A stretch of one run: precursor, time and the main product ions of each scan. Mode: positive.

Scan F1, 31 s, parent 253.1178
81.0331 = 4 | 97.0664 = 10 | 109.0646 = 6 | 115.0611 = 6 | 121.0392 = 14 | 122.0948 = 6 | 123.0436 = 6 | 139.0475 = 12 | 140.0508 = 12 | 142.9814 = 5 | 145.0704 = 7 | 151.0798 = 7 | 152.0850 = 5 | 154.0830 = 4 | 156.0878 = 5 | 159.0540 = 5 | 161.0957 = 4 | 168.0035 = 4 | 172.0307 = 7 | 172.9538 = 5 | 184.0465 = 5 | 185.0131 = 4 | 189.0538 = 9 | 194.1111 = 9 | 195.1067 = 4 | 203.0571 = 7 | 207.0648 = 4 | 214.0987 = 4 | 217.0619 = 5 | 231.0131 = 4 | 234.1453 = 8 | 235.0392 = 5 | 235.1082 = 7 | 235.1304 = 6 | 235.1639 = 6 | 253.1197 = 100

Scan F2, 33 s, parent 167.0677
120.0807 = 100 | 121.0847 = 14 | 149.0579 = 5 | 167.0681 = 15

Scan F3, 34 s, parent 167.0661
120.0802 = 100 | 121.0818 = 19 | 123.0390 = 8 | 149.0556 = 4 | 167.0671 = 29

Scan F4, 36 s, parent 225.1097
87.0449 = 10 | 89.0605 = 9 | 119.0095 = 7 | 132.0736 = 6 | 133.0272 = 6 | 148.0723 = 7 | 150.9651 = 7 | 151.0402 = 11 | 151.0743 = 10 | 154.0535 = 9 | 154.9419 = 8 | 160.0746 = 8 | 165.0488 = 9 | 165.0771 = 9 | 166.1224 = 6 | 180.0807 = 11 | 188.0706 = 7 | 207.1357 = 9 | 209.1004 = 12 | 225.1068 = 100

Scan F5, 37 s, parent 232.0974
85.0275 = 40 | 86.0962 = 26 | 91.0542 = 50 | 94.0660 = 28 | 111.0435 = 29 | 138.0638 = 53 | 139.0566 = 69 | 139.0713 = 71 | 151.0762 = 56 | 153.0954 = 50 | 154.9895 = 38 | 159.0493 = 31 | 161.9604 = 57 | 165.0475 = 35 | 166.0420 = 29 | 167.0697 = 40 | 174.0837 = 43 | 187.0800 = 41 | 188.1168 = 100 | 195.1097 = 81 | 199.0804 = 34 | 204.1138 = 28 | 209.0611 = 29 | 215.1228 = 29 | 215.1592 = 26

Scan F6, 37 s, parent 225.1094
105.0703 = 8 | 108.9954 = 6 | 113.0267 = 7 | 121.0639 = 7 | 123.0817 = 8 | 124.9922 = 6 | 131.0048 = 9 | 131.1014 = 7 | 132.0685 = 7 | 162.0628 = 7 | 162.0827 = 6 | 166.0637 = 9 | 166.0809 = 8 | 167.0765 = 7 | 181.0818 = 6 | 181.1353 = 7 | 190.0813 = 11 | 196.0535 = 7 | 202.1356 = 11 | 206.1018 = 6 | 207.9680 = 8 | 208.0602 = 11 | 209.0937 = 12 | 225.1099 = 100

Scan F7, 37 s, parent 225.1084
83.0477 = 5 | 96.0432 = 4 | 99.0436 = 4 | 105.0453 = 4 | 110.1092 = 5 | 121.0751 = 6 | 121.0979 = 4 | 122.0987 = 5 | 125.0943 = 9 | 132.0822 = 5 | 137.0242 = 5 | 138.0667 = 5 | 161.0949 = 3 | 167.0292 = 4 | 167.0662 = 3 | 173.0708 = 8 | 175.0242 = 4 | 178.0885 = 8 | 178.1079 = 5 | 180.0643 = 4 | 181.1438 = 9 | 184.0772 = 6 | 185.0925 = 6 | 189.1278 = 3 | 194.1075 = 6 | 206.0804 = 5 | 207.0989 = 14 | 208.0963 = 7 | 208.1444 = 3 | 209.0386 = 5 | 209.0855 = 5 | 209.1550 = 4 | 214.0821 = 6 | 216.9659 = 6 | 225.1074 = 100

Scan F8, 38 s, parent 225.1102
85.0985 = 6 | 98.0597 = 4 | 111.0766 = 6 | 117.0195 = 8 | 123.0456 = 6 | 123.0818 = 5 | 128.0236 = 7 | 134.9711 = 5 | 136.0751 = 5 | 139.0509 = 6 | 147.9629 = 6 | 150.0899 = 5 | 162.0550 = 5 | 163.0271 = 6 | 165.0960 = 5 | 166.0418 = 5 | 168.0526 = 5 | 171.0297 = 5 | 178.0252 = 5 | 179.0702 = 5 | 181.0123 = 6 | 181.1447 = 5 | 182.1190 = 5 | 184.9931 = 8 | 186.0061 = 5 | 186.0578 = 9 | 190.9354 = 5 | 190.9654 = 5 | 191.0166 = 5 | 196.9891 = 5 | 197.0775 = 9 | 206.0752 = 10 | 207.0607 = 6 | 209.1004 = 8 | 221.0301 = 5 | 225.1101 = 100

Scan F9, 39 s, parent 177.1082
81.0740 = 6 | 95.0835 = 8 | 97.0643 = 27 | 123.0824 = 18 | 141.0572 = 11 | 141.0907 = 100 | 146.0581 = 7 | 148.0372 = 4 | 153.0467 = 5 | 159.1008 = 14 | 160.0781 = 5 | 165.0453 = 5

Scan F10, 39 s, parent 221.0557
90.0546 = 10 | 94.0720 = 12 | 95.0468 = 7 | 108.0670 = 7 | 111.0434 = 6 | 111.0584 = 7 | 113.0974 = 6 | 114.1004 = 13 | 121.0160 = 8 | 121.0769 = 7 | 134.0595 = 8 | 138.9986 = 10 | 140.9231 = 6 | 144.0915 = 8 | 145.0924 = 7 | 153.0383 = 7 | 154.0466 = 9 | 160.0748 = 10 | 167.0710 = 8 | 170.0714 = 9 | 172.0438 = 11 | 175.0085 = 8 | 175.0771 = 8 | 176.1079 = 14 | 182.0888 = 7 | 185.0820 = 100 | 185.1136 = 6 | 186.0884 = 33 | 187.0767 = 7 | 188.0912 = 6 | 195.0426 = 6 | 200.0432 = 7 | 204.0921 = 8

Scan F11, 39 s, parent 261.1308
86.0961 = 8 | 97.0774 = 5 | 102.0564 = 9 | 113.0604 = 5 | 126.0932 = 7 | 128.0691 = 6 | 130.0665 = 6 | 132.1023 = 5 | 149.0665 = 5 | 153.0327 = 5 | 153.0494 = 4 | 165.0717 = 5 | 167.0748 = 5 | 169.0867 = 7 | 173.0953 = 5 | 176.9435 = 4 | 180.0724 = 6 | 181.0667 = 7 | 183.1022 = 7 | 191.1087 = 6 | 197.0559 = 8 | 197.1211 = 5 | 198.1271 = 5 | 203.0839 = 12 | 216.0778 = 5 | 217.0959 = 5 | 218.1264 = 5 | 225.0773 = 11 | 227.1623 = 12 | 228.1752 = 7 | 235.0275 = 7 | 243.1343 = 5 | 244.1427 = 8 | 245.1043 = 7 | 246.0587 = 5 | 261.1322 = 100

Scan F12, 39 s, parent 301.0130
166.0829 = 5 | 169.0476 = 5 | 173.0583 = 7 | 185.0818 = 12 | 186.0878 = 34 | 195.0882 = 5 | 204.0334 = 13 | 204.9680 = 4 | 217.0600 = 6 | 219.0399 = 10 | 220.0739 = 6 | 221.0590 = 100 | 222.0598 = 7 | 223.0533 = 20 | 283.1293 = 4 | 284.0854 = 5 | 294.1392 = 4 | 299.1113 = 8 | 299.1479 = 4 | 301.0162 = 32

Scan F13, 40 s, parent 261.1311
83.0486 = 5 | 84.0419 = 4 | 86.0980 = 6 | 87.0440 = 4 | 127.0804 = 5 | 134.0437 = 5 | 143.0357 = 4 | 144.0654 = 5 | 150.0400 = 7 | 153.0916 = 5 | 157.0618 = 5 | 162.0680 = 5 | 163.0266 = 5 | 167.0295 = 5 | 167.0709 = 4 | 171.0311 = 7 | 178.0857 = 4 | 179.1044 = 6 | 183.0665 = 5 | 189.0764 = 6 | 196.1298 = 6 | 201.0468 = 5 | 203.0582 = 4 | 207.0503 = 10 | 209.1087 = 4 | 210.1398 = 6 | 211.0198 = 5 | 213.0417 = 7 | 213.9693 = 6 | 216.0483 = 8 | 221.0402 = 4 | 227.0927 = 5 | 229.0762 = 7 | 232.0596 = 5 | 243.1286 = 7 | 261.1311 = 100

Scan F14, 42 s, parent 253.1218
103.0376 = 8 | 121.0401 = 31 | 135.0450 = 11 | 139.0527 = 21 | 140.0532 = 5 | 141.0889 = 7 | 161.0578 = 12 | 163.0358 = 7 | 163.0846 = 6 | 165.0491 = 6 | 165.0750 = 5 | 169.0674 = 7 | 173.0651 = 6 | 175.0605 = 8 | 175.0816 = 5 | 176.1042 = 7 | 177.0535 = 5 | 184.1215 = 8 | 185.9961 = 6 | 189.0410 = 5 | 192.0028 = 5 | 195.0146 = 6 | 198.0075 = 4 | 202.0451 = 6 | 207.1085 = 6 | 209.0790 = 6 | 215.0707 = 6 | 217.0760 = 11 | 218.0766 = 9 | 219.0079 = 6 | 235.1053 = 100 | 236.0572 = 5 | 236.1069 = 10 | 239.1405 = 4 | 251.2338 = 5 | 253.1183 = 81

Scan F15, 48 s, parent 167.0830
84.9588 = 35 | 103.0555 = 32 | 107.0525 = 20 | 107.0869 = 22 | 109.0288 = 19 | 109.0678 = 18 | 109.0999 = 24 | 110.1025 = 16 | 111.0469 = 17 | 111.0791 = 16 | 121.1096 = 24 | 123.0425 = 26 | 125.0946 = 20 | 127.0531 = 37 | 139.0729 = 20 | 143.9642 = 29 | 143.9954 = 19 | 144.0238 = 74 | 144.0603 = 17 | 149.0646 = 48 | 149.0973 = 42 | 150.0282 = 20 | 151.0309 = 17 | 153.0359 = 92 | 153.0682 = 23 | 155.0637 = 38 | 158.0777 = 100 | 161.0231 = 32

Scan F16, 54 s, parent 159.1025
81.0684 = 10 | 83.0512 = 7 | 97.0661 = 16 | 98.0635 = 8 | 112.0063 = 4 | 123.0801 = 9 | 136.0462 = 5 | 141.0566 = 7 | 141.0901 = 100 | 142.0941 = 5 | 143.0755 = 4

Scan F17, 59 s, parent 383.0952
86.0965 = 12 | 124.9840 = 7 | 128.0214 = 9 | 139.0734 = 7 | 143.1136 = 6 | 154.9437 = 6 | 167.0664 = 5 | 180.0692 = 6 | 181.0876 = 7 | 181.1088 = 6 | 182.0914 = 12 | 185.0353 = 6 | 195.0396 = 6 | 203.0661 = 6 | 205.0979 = 16 | 209.0541 = 6 | 219.0181 = 7 | 221.0778 = 6 | 222.0815 = 9 | 223.0906 = 17 | 223.1315 = 7 | 224.1073 = 7 | 225.0797 = 11 | 225.1085 = 100 | 231.0272 = 5 | 231.1133 = 7 | 236.0430 = 7 | 259.0234 = 6 | 266.0525 = 6 | 277.0019 = 6 | 289.1071 = 6 | 306.1284 = 6 | 336.9791 = 6 | 364.1139 = 6 | 377.0449 = 6 | 383.0920 = 69

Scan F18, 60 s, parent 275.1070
110.0379 = 7 | 134.0570 = 6 | 143.1017 = 6 | 148.1164 = 5 | 153.0997 = 6 | 155.0689 = 6 | 159.0678 = 9 | 204.1124 = 9 | 210.1119 = 5 | 217.0988 = 13 | 221.0786 = 8 | 223.0872 = 8 | 223.1694 = 7 | 232.1794 = 6 | 238.1264 = 6 | 239.1583 = 6 | 241.0868 = 8 | 241.9595 = 9 | 256.1100 = 6 | 257.1155 = 5 | 275.1076 = 100

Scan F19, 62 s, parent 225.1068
123.0786 = 3 | 130.0877 = 4 | 133.0685 = 4 | 134.0575 = 4 | 134.9406 = 4 | 138.0314 = 3 | 147.0407 = 5 | 147.1187 = 3 | 149.0939 = 4 | 153.0879 = 4 | 155.0652 = 4 | 156.0962 = 6 | 164.1062 = 4 | 167.0730 = 4 | 172.9487 = 3 | 177.0935 = 3 | 178.0854 = 4 | 180.0969 = 3 | 181.0507 = 11 | 182.9651 = 3 | 203.0614 = 4 | 207.1026 = 8 | 207.1340 = 3 | 208.0612 = 3 | 209.1532 = 8 | 219.0698 = 5 | 223.0912 = 4 | 225.1080 = 100

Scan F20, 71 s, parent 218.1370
81.0713 = 5 | 99.0434 = 10 | 118.9977 = 5 | 125.0568 = 8 | 127.0665 = 5 | 128.0290 = 11 | 128.0841 = 6 | 129.0224 = 9 | 137.0950 = 13 | 139.0484 = 6 | 143.0759 = 4 | 146.9963 = 5 | 159.1071 = 8 | 163.0770 = 5 | 165.0907 = 13 | 172.1323 = 5 | 181.0467 = 4 | 181.0875 = 5 | 181.1299 = 4 | 183.1010 = 100 | 184.1005 = 15 | 184.1292 = 7 | 185.0823 = 6 | 185.1200 = 10 | 192.0315 = 5 | 211.0145 = 6

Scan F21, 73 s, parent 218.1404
81.0704 = 5 | 86.0615 = 5 | 97.0638 = 5 | 111.0901 = 6 | 119.0347 = 5 | 138.0622 = 5 | 139.0187 = 7 | 155.1104 = 10 | 165.0907 = 6 | 172.1219 = 5 | 183.1001 = 100 | 193.0413 = 6 | 193.0601 = 5 | 198.0892 = 5 | 199.0964 = 5 | 200.0443 = 7 | 201.1110 = 13 | 202.1163 = 5 | 202.7631 = 5 | 203.0893 = 6 | 213.9741 = 4

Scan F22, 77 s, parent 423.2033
123.0421 = 4 | 137.0936 = 5 | 139.0356 = 6 | 166.0939 = 4 | 181.9988 = 5 | 184.0704 = 6 | 223.0487 = 6 | 223.0932 = 100 | 224.0629 = 4 | 224.0941 = 13 | 225.1085 = 61 | 226.1097 = 9 | 229.1099 = 7 | 252.0252 = 6 | 265.1001 = 4 | 274.0060 = 6 | 292.1059 = 5 | 325.0602 = 6

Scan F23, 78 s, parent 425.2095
139.0403 = 9 | 172.1037 = 6 | 178.1188 = 6 | 218.8508 = 4 | 223.0929 = 100 | 224.0976 = 15 | 225.0362 = 5 | 225.1090 = 62 | 226.1113 = 15 | 227.0917 = 5 | 265.1547 = 4 | 278.1219 = 5 | 291.0699 = 4 | 318.0829 = 5 | 359.2380 = 5 | 423.2325 = 4

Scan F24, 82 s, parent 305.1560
90.0639 = 4 | 107.0716 = 5 | 123.0404 = 6 | 137.0587 = 20 | 138.0626 = 4 | 139.0626 = 5 | 148.9848 = 5 | 156.0035 = 4 | 157.0489 = 6 | 162.0489 = 7 | 164.0335 = 6 | 179.0386 = 5 | 182.0923 = 5 | 195.0331 = 5 | 197.0638 = 5 | 207.0235 = 6 | 208.0692 = 5 | 213.0927 = 6 | 213.1333 = 3 | 219.0568 = 6 | 225.0477 = 4 | 235.0661 = 7 | 241.0827 = 4 | 248.1215 = 5 | 261.1896 = 3 | 262.1120 = 4 | 267.1538 = 4 | 269.0987 = 4 | 283.0401 = 5 | 303.0952 = 5 | 303.1491 = 10 | 305.1591 = 100

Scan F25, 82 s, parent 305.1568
85.0669 = 9 | 93.0727 = 7 | 97.0637 = 8 | 107.0474 = 6 | 116.9875 = 8 | 123.0783 = 6 | 125.0531 = 7 | 129.0518 = 7 | 137.0591 = 40 | 138.0541 = 5 | 139.0357 = 12 | 162.9932 = 7 | 169.0520 = 6 | 176.0452 = 7 | 180.0712 = 6 | 180.1461 = 7 | 191.0598 = 5 | 193.0464 = 6 | 199.0744 = 6 | 213.0807 = 7 | 217.0723 = 6 | 221.0923 = 7 | 223.0490 = 7 | 236.9975 = 6 | 237.0827 = 8 | 238.0989 = 6 | 259.0480 = 6 | 265.0854 = 8 | 274.0406 = 6 | 282.0553 = 9 | 285.0634 = 8 | 289.1703 = 7 | 290.0321 = 6 | 300.3688 = 7 | 303.0852 = 7 | 305.1591 = 100

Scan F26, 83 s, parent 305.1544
115.0535 = 3 | 124.1153 = 3 | 128.9869 = 3 | 137.0615 = 16 | 137.0910 = 3 | 138.0595 = 5 | 139.0403 = 3 | 149.0095 = 6 | 152.0626 = 5 | 157.0463 = 4 | 166.0903 = 6 | 167.0687 = 4 | 175.0538 = 3 | 189.0059 = 4 | 189.0615 = 5 | 217.9718 = 5 | 218.1153 = 3 | 228.1212 = 4 | 239.0462 = 5 | 243.0688 = 6 | 243.0907 = 6 | 257.0524 = 3 | 257.0760 = 4 | 257.1942 = 4 | 261.1064 = 6 | 268.2178 = 3 | 269.1301 = 4 | 273.0913 = 4 | 275.1985 = 4 | 283.0493 = 4 | 285.1135 = 3 | 287.1093 = 4 | 289.0585 = 3 | 290.1018 = 3 | 303.1403 = 7 | 305.1559 = 100

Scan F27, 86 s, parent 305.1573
111.1207 = 3 | 116.0244 = 3 | 119.0489 = 3 | 122.0376 = 6 | 129.0652 = 3 | 135.0084 = 3 | 137.0590 = 41 | 137.0941 = 2 | 161.0683 = 4 | 171.0212 = 3 | 186.0610 = 3 | 189.1171 = 3 | 198.0894 = 2 | 199.0930 = 2 | 206.0914 = 2 | 207.0270 = 3 | 207.0521 = 3 | 222.0842 = 5 | 225.0422 = 3 | 238.0937 = 3 | 239.0564 = 4 | 242.0811 = 2 | 251.1267 = 2 | 256.1483 = 3 | 259.0467 = 3 | 276.0938 = 2 | 283.0299 = 3 | 289.0642 = 2 | 289.0984 = 2 | 291.0798 = 2 | 303.1000 = 2 | 303.1779 = 2 | 305.1594 = 100

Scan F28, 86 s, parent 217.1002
85.0643 = 9 | 99.0432 = 45 | 113.0496 = 6 | 123.0785 = 8 | 125.0976 = 7 | 127.0766 = 13 | 134.9357 = 4 | 141.0969 = 8 | 144.0808 = 46 | 145.0855 = 9 | 151.0522 = 5 | 165.0050 = 7 | 165.0864 = 8 | 170.0539 = 6 | 170.1521 = 5 | 175.1143 = 5 | 181.0876 = 5 | 181.1198 = 4 | 183.0990 = 100 | 184.0772 = 12 | 184.1089 = 11 | 189.0746 = 12 | 192.0698 = 7 | 201.1118 = 4 | 204.0803 = 8 | 217.0992 = 32

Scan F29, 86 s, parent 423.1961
123.0425 = 4 | 139.0399 = 7 | 169.0522 = 4 | 223.0915 = 100 | 224.0960 = 13 | 225.1120 = 18 | 226.1091 = 4 | 291.0833 = 9 | 293.0885 = 4

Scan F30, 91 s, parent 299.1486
89.0616 = 13 | 103.0324 = 9 | 109.0634 = 8 | 117.0749 = 7 | 133.0859 = 13 | 137.1003 = 5 | 141.9677 = 6 | 152.0761 = 5 | 154.0619 = 6 | 162.9895 = 7 | 167.0571 = 5 | 169.0480 = 7 | 177.0528 = 6 | 177.1175 = 5 | 178.1157 = 7 | 181.0458 = 8 | 182.1488 = 5 | 183.1011 = 13 | 190.0194 = 6 | 191.1029 = 7 | 193.0378 = 8 | 197.0281 = 5 | 201.9822 = 5 | 207.0612 = 7 | 210.1191 = 7 | 221.0666 = 12 | 223.0861 = 7 | 232.0152 = 7 | 239.1280 = 7 | 249.1395 = 6 | 268.1282 = 9 | 281.0547 = 7 | 283.1759 = 100 | 284.1871 = 7 | 291.0981 = 9 | 297.1358 = 19

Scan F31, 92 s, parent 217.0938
93.0701 = 5 | 95.0832 = 5 | 99.0426 = 8 | 109.0932 = 7 | 119.0843 = 5 | 125.0980 = 8 | 137.0615 = 7 | 141.0891 = 10 | 144.0811 = 57 | 145.0791 = 11 | 152.1387 = 5 | 153.0872 = 14 | 155.0968 = 5 | 165.0057 = 5 | 165.0955 = 6 | 166.0947 = 12 | 167.0202 = 5 | 169.0203 = 8 | 172.9554 = 7 | 174.9908 = 5 | 183.1028 = 100 | 184.1018 = 6 | 193.0469 = 7 | 199.0938 = 18 | 199.1365 = 5 | 200.1321 = 4 | 201.1111 = 16 | 211.0242 = 6

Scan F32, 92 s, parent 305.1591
95.0863 = 4 | 119.0467 = 5 | 122.0356 = 5 | 127.0369 = 3 | 137.0197 = 5 | 137.0586 = 81 | 138.0602 = 7 | 145.0515 = 5 | 148.0564 = 4 | 154.0663 = 4 | 155.0324 = 9 | 181.0657 = 4 | 182.0720 = 4 | 217.0676 = 4 | 220.0285 = 5 | 233.1540 = 4 | 241.0831 = 4 | 269.1271 = 3 | 273.1201 = 4 | 275.0533 = 4 | 285.1120 = 5 | 289.1608 = 4 | 303.1341 = 4 | 303.1627 = 8 | 305.1563 = 100

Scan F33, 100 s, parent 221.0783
107.0852 = 4 | 109.0661 = 5 | 115.0777 = 4 | 135.0795 = 4 | 138.0618 = 7 | 158.0776 = 6 | 158.1202 = 4 | 169.0136 = 5 | 174.0430 = 6 | 175.0332 = 8 | 175.0718 = 5 | 177.0990 = 6 | 178.9101 = 5 | 181.0563 = 5 | 183.0472 = 4 | 185.0809 = 12 | 186.0877 = 4 | 187.0455 = 5 | 187.1401 = 5 | 187.9618 = 4 | 189.0492 = 4 | 198.0755 = 6 | 201.0590 = 7 | 203.1081 = 6 | 205.1222 = 4 | 221.0802 = 100

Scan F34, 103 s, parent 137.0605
81.0684 = 5 | 113.0159 = 6 | 122.0370 = 10 | 125.0331 = 4 | 137.0585 = 100

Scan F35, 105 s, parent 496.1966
137.0584 = 5 | 140.0369 = 6 | 153.0552 = 5 | 163.0525 = 7 | 170.0555 = 16 | 177.0629 = 5 | 181.0835 = 6 | 183.9527 = 6 | 185.0804 = 100 | 197.0778 = 8 | 198.0815 = 5 | 251.0828 = 9 | 251.1222 = 7 | 252.1253 = 5 | 255.0959 = 5 | 263.0904 = 5 | 277.0780 = 6 | 281.1033 = 11 | 281.1371 = 10 | 282.1105 = 5 | 283.1451 = 5 | 285.1667 = 10 | 291.0817 = 5 | 295.1171 = 6 | 297.1190 = 6 | 299.1299 = 12 | 309.1312 = 9 | 311.1147 = 6 | 317.1227 = 8 | 338.1198 = 8 | 347.1350 = 6 | 370.1194 = 5 | 397.1114 = 5 | 404.0865 = 5 | 417.0750 = 5 | 477.2503 = 6

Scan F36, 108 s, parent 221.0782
110.0303 = 10 | 113.0355 = 7 | 120.9968 = 8 | 137.0572 = 8 | 146.0622 = 7 | 159.0124 = 9 | 160.0553 = 8 | 166.0590 = 6 | 173.0059 = 5 | 173.0344 = 6 | 185.1131 = 13 | 198.0435 = 9 | 201.0941 = 10 | 203.0577 = 6 | 204.0566 = 8 | 210.0338 = 8 | 211.0762 = 8 | 221.0804 = 100

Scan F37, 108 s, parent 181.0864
93.0684 = 5 | 95.0457 = 7 | 99.0437 = 9 | 121.0629 = 11 | 122.0611 = 6 | 123.0799 = 5 | 134.0565 = 4 | 135.0825 = 5 | 145.0581 = 5 | 153.0683 = 8 | 157.0543 = 6 | 163.0735 = 16 | 163.1123 = 7 | 164.0471 = 4 | 165.0584 = 7 | 165.0899 = 14 | 170.9882 = 5 | 181.0837 = 100

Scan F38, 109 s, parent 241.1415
84.0829 = 5 | 95.0858 = 5 | 99.0421 = 9 | 103.0939 = 4 | 123.0392 = 6 | 123.0734 = 6 | 124.0527 = 8 | 125.0461 = 5 | 129.0434 = 5 | 133.0788 = 5 | 135.0453 = 5 | 148.0143 = 4 | 151.0394 = 4 | 156.0718 = 7 | 158.0527 = 4 | 165.0196 = 5 | 165.1133 = 8 | 175.1138 = 5 | 177.0090 = 5 | 181.0826 = 9 | 183.1410 = 5 | 185.9808 = 5 | 188.1070 = 7 | 195.9797 = 6 | 199.0755 = 6 | 205.0904 = 6 | 210.0276 = 8 | 211.0525 = 9 | 212.0788 = 6 | 223.0910 = 9 | 225.1042 = 8 | 225.1543 = 5 | 228.0705 = 8 | 229.0786 = 6 | 230.1003 = 6 | 241.1426 = 100

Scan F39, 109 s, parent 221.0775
79.0541 = 8 | 81.0703 = 6 | 83.0885 = 9 | 84.9607 = 7 | 95.0579 = 9 | 98.9724 = 9 | 107.0681 = 5 | 109.0274 = 7 | 123.0822 = 8 | 140.0418 = 17 | 160.9976 = 7 | 168.0284 = 10 | 176.0447 = 6 | 181.1114 = 9 | 183.0491 = 9 | 184.1387 = 5 | 185.1181 = 7 | 189.0632 = 7 | 190.1167 = 8 | 194.9374 = 6 | 202.0636 = 8 | 202.1125 = 7 | 204.1004 = 6 | 205.0344 = 6 | 205.0733 = 6 | 210.0348 = 7 | 211.0844 = 7 | 221.0763 = 100

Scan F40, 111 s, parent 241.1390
81.0720 = 9 | 93.0700 = 10 | 100.0482 = 12 | 109.0643 = 6 | 110.0692 = 7 | 111.0054 = 7 | 115.0768 = 9 | 127.0476 = 6 | 132.1059 = 7 | 132.1192 = 9 | 134.0432 = 9 | 135.0749 = 11 | 144.0679 = 7 | 145.1045 = 7 | 147.0861 = 8 | 151.1104 = 6 | 153.0590 = 7 | 153.0952 = 8 | 161.0873 = 10 | 163.0761 = 6 | 164.1112 = 6 | 166.0859 = 8 | 171.0471 = 8 | 177.0582 = 8 | 177.1360 = 8 | 181.0908 = 13 | 182.1144 = 9 | 183.0632 = 10 | 197.0069 = 9 | 205.0787 = 15 | 207.1379 = 7 | 212.0901 = 6 | 222.1445 = 7 | 223.1333 = 6 | 225.1153 = 7 | 241.1421 = 100
